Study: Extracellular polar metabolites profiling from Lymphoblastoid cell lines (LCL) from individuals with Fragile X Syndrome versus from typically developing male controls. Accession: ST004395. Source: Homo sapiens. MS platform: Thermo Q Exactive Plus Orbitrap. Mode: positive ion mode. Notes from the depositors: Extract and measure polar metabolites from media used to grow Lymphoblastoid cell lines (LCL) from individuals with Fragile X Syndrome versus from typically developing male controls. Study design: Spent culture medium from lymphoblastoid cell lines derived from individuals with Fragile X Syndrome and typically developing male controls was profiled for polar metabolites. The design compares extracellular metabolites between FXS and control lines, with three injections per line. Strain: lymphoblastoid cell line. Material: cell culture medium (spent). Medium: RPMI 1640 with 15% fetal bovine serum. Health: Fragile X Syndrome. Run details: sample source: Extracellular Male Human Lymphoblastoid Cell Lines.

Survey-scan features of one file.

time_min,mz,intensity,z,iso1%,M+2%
0.10,112.089,3.7e4,-,-,-
0.10,117.960,2.2e4,-,-,-
0.13,140.118,2.3e4,-,-,-
0.13,231.206,2.1e4,-,-,-
0.15,152.143,3.1e4,-,-,-
0.15,75.103,2.2e4,-,-,-
0.18,72.083,2.5e4,-,-,-
0.20,311.305,3.1e4,-,-,-
0.20,209.103,2.7e4,-,-,-
0.20,155.997,2.5e4,-,-,-
0.22,74.072,2.8e4,-,-,-
0.22,73.078,2.4e4,-,-,-
0.22,163.086,2.1e4,-,-,-
0.22,319.895,2.0e4,-,-,-
0.22,150.112,2.0e4,-,-,-
0.25,126.128,1.1e5,-,-,-
0.25,111.075,2.8e4,-,-,-
0.25,142.159,2.3e4,-,-,-
0.27,95.061,2.9e5,-,-,-
0.27,140.143,3.8e4,-,-,-
0.30,114.104,3.2e4,-,-,-
0.30,283.175,2.8e4,-,-,-
0.30,210.124,2.5e4,-,-,-
0.30,154.134,2.5e4,-,-,-
0.30,211.107,2.5e4,-,-,-
0.35,183.185,5.4e4,-,-,-
0.35,113.111,3.2e4,-,-,-
0.35,170.065,2.6e4,-,-,-
0.35,259.201,2.6e4,-,-,-
0.35,388.253,2.2e4,-,-,-
0.35,186.112,2.0e4,-,-,-
0.37,168.138,3.2e4,-,-,-
0.37,159.168,3.2e4,-,-,-
0.37,154.061,2.9e4,-,-,-
0.37,436.341,2.3e4,-,-,-
0.42,127.073,2.7e4,-,-,-
0.42,285.181,2.6e4,-,-,-
0.42,79.022,2.3e4,-,-,-
0.44,144.077,3.5e4,-,-,-
0.44,229.119,2.7e4,-,-,-
